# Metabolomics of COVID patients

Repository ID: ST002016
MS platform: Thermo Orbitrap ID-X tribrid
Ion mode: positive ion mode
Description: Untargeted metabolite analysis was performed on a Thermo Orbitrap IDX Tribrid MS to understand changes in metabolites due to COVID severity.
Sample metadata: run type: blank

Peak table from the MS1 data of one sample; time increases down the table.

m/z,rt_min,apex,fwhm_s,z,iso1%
74.0967,0.07,4.4e5,5,-,-
146.9376,0.08,8.3e5,4,-,-
130.9654,0.09,1.4e6,3,-,-
107.9507,0.10,3.5e6,5,-,-
90.9480,0.11,2.3e6,6,-,-
120.9432,0.11,1.0e6,5,-,-
116.9664,0.13,5.7e5,4,-,-
102.9705,0.16,1.5e6,5,-,-
74.0967,0.16,4.6e5,4,-,-
130.9654,0.16,1.4e6,4,-,-
146.9377,0.16,9.7e5,7,1,3
74.9531,0.16,5.8e5,7,-,-
89.9402,0.17,2.2e6,2,-,-
138.9537,0.17,2.8e5,6,-,-
172.9926,0.18,2.5e5,5,-,-
90.9480,0.19,2.3e6,11,-,-
79.0215,0.19,4.5e5,8,-,-
89.9402,0.20,2.2e6,2,-,-
74.0967,0.20,5.0e5,2,-,-
76.9535,0.20,4.3e5,9,-,-
130.9822,0.21,8.4e5,2,-,-
144.9612,0.21,1.6e5,6,-,-
171.1494,0.21,1.3e6,30,-,-
98.9559,0.21,2.6e5,9,-,-
130.9654,0.22,1.4e6,2,-,-
130.9820,0.23,9.4e5,4,-,-
79.0215,0.24,4.2e5,3,-,-
118.9429,0.25,3.5e6,2,-,-
90.9480,0.25,2.1e6,2,-,-
133.9502,0.26,7.2e5,34,-,-
146.9376,0.27,8.6e5,2,-,-
89.9402,0.27,2.1e6,7,-,-
116.9664,0.27,1.0e6,3,-,-
74.0967,0.27,5.2e5,4,-,-
100.9323,0.27,2.2e5,6,-,-
172.9925,0.27,1.6e5,2,-,-
166.9487,0.27,1.5e5,16,-,-
163.9430,0.27,1.4e5,2,-,-
102.9705,0.28,1.5e6,6,-,-
79.0215,0.28,4.3e5,3,-,-
130.9654,0.29,1.3e6,3,-,-
76.9535,0.29,4.0e5,3,-,-
172.9926,0.30,1.5e5,4,-,-
88.0760,0.31,4.4e5,2,-,-
158.9769,0.31,2.8e5,4,-,-
89.9402,0.33,2.2e6,1,-,-
144.9613,0.33,1.8e5,7,-,-
90.9480,0.34,2.0e6,2,-,-
130.9654,0.34,1.4e6,5,-,-
116.9664,0.34,1.1e6,6,-,-
120.9432,0.34,1.1e6,7,-,-
74.0967,0.35,4.6e5,4,-,-
138.9537,0.35,2.7e5,10,-,-
89.9402,0.37,2.4e6,2,-,-
116.9664,0.38,1.1e6,2,-,-
90.9480,0.39,2.0e6,3,-,-
89.9402,0.39,2.2e6,3,-,-
149.9612,0.39,1.5e6,5,-,-
76.9535,0.39,4.5e5,3,-,-
98.9559,0.39,4.2e5,15,-,-
144.9613,0.39,2.1e5,3,-,-
102.9705,0.40,1.5e6,2,-,-
79.0215,0.41,4.1e5,3,-,-
90.9480,0.41,2.0e6,3,-,-
116.9665,0.41,1.1e6,4,-,-
74.9531,0.42,5.5e5,12,-,-
144.9613,0.44,1.8e5,2,-,-
130.9655,0.45,1.4e6,5,-,-
149.9611,0.47,1.3e6,8,-,-
116.9664,0.47,1.2e6,5,-,-
76.9535,0.47,4.4e5,6,-,-
144.9612,0.47,2.3e5,2,-,-
90.9480,0.48,2.1e6,2,-,-
130.9820,0.48,8.1e5,15,-,-
146.9377,0.49,8.8e5,3,-,-
79.0215,0.49,4.3e5,4,-,-
88.9528,0.49,3.5e5,10,-,-
144.9613,0.49,2.4e5,8,-,-
213.9230,0.50,1.9e6,40,-,-
120.9432,0.50,1.1e6,9,-,-
107.0494,0.50,5.4e5,22,-,-
148.9759,0.50,5.0e5,30,-,-
130.9654,0.52,1.4e6,4,-,-
166.9486,0.52,1.4e5,2,-,-
90.9480,0.54,2.4e6,4,-,-
102.9705,0.54,1.6e6,9,-,-
74.0967,0.54,4.5e5,4,-,-
90.9480,0.55,1.9e6,2,-,-
88.0760,0.56,4.5e5,4,1,5
76.9535,0.56,4.0e5,5,-,-
130.9654,0.58,1.5e6,4,-,-
72.9374,0.59,1.3e6,6,-,-
120.9432,0.59,1.1e6,3,-,-
90.9480,0.60,2.2e6,8,-,-
89.9402,0.60,2.0e6,2,-,-
116.9664,0.60,1.2e6,5,-,-
74.9531,0.60,5.4e5,6,-,-
102.9705,0.60,1.5e6,6,-,-
119.0857,0.60,1.4e6,17,-,-
146.9376,0.60,8.5e5,17,1,3
